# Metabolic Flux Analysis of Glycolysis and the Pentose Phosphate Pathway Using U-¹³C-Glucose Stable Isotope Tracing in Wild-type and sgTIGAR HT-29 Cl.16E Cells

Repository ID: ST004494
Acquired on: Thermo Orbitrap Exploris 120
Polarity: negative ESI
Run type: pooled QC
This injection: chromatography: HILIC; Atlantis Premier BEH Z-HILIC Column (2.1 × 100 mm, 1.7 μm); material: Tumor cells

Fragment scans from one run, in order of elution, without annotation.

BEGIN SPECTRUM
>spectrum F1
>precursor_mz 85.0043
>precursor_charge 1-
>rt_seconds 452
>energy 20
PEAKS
51.9038[9999]; 58.6862[9872]
END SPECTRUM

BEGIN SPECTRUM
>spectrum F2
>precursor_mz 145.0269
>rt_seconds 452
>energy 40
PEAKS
66.0099[2425]; 97.0774[4011];
99.0928[2316]; 145.0275[9999]
END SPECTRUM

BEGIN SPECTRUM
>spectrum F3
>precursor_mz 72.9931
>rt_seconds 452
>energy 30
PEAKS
59.0500[657]; 72.9931[9999]
END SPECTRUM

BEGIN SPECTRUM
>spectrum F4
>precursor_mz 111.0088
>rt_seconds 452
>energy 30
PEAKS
54.0742[1665]; 61.9880[2204];
67.0191[3000]; 95.9300[1690];
97.8694[1534]; 111.0090[9999]
END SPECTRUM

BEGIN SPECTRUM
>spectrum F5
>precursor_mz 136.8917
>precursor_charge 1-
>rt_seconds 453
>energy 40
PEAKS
61.9857[388]; 63.9315[374];
65.9990[691]; 66.0098[435];
78.9594[597]; 93.0348[522];
93.0459[499]; 99.9261[745];
136.8919[9999]
END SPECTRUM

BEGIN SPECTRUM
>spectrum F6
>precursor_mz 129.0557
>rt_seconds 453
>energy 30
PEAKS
85.0298[9657]; 129.0562[9999]
END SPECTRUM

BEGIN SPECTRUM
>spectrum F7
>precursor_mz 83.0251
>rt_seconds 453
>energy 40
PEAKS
53.7681[420]; 68.0020[770];
83.0251[9999]
END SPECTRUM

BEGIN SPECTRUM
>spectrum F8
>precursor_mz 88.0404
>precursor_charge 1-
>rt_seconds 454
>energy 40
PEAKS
51.3763[262]; 76.5042[238];
88.0405[9999]
END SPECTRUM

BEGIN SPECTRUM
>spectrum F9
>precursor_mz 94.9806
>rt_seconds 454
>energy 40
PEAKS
68.0144[818]; 76.9700[9999];
94.9806[7099]
END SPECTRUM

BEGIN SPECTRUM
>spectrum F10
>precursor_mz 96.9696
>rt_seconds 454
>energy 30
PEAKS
78.9591[9999]; 96.9698[6205]
END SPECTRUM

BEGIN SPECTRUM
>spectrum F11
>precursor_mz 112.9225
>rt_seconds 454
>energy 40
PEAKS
57.0348[319]; 68.9959[9999];
69.9931[296]; 112.9231[868]
END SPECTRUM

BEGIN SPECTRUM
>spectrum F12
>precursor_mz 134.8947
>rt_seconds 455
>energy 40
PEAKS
61.0671[145]; 65.0145[218];
65.0184[178]; 66.0098[2168];
75.0086[173]; 83.0364[160];
93.0207[1207]; 99.9259[363];
108.0316[1515]; 134.8949[9999]
END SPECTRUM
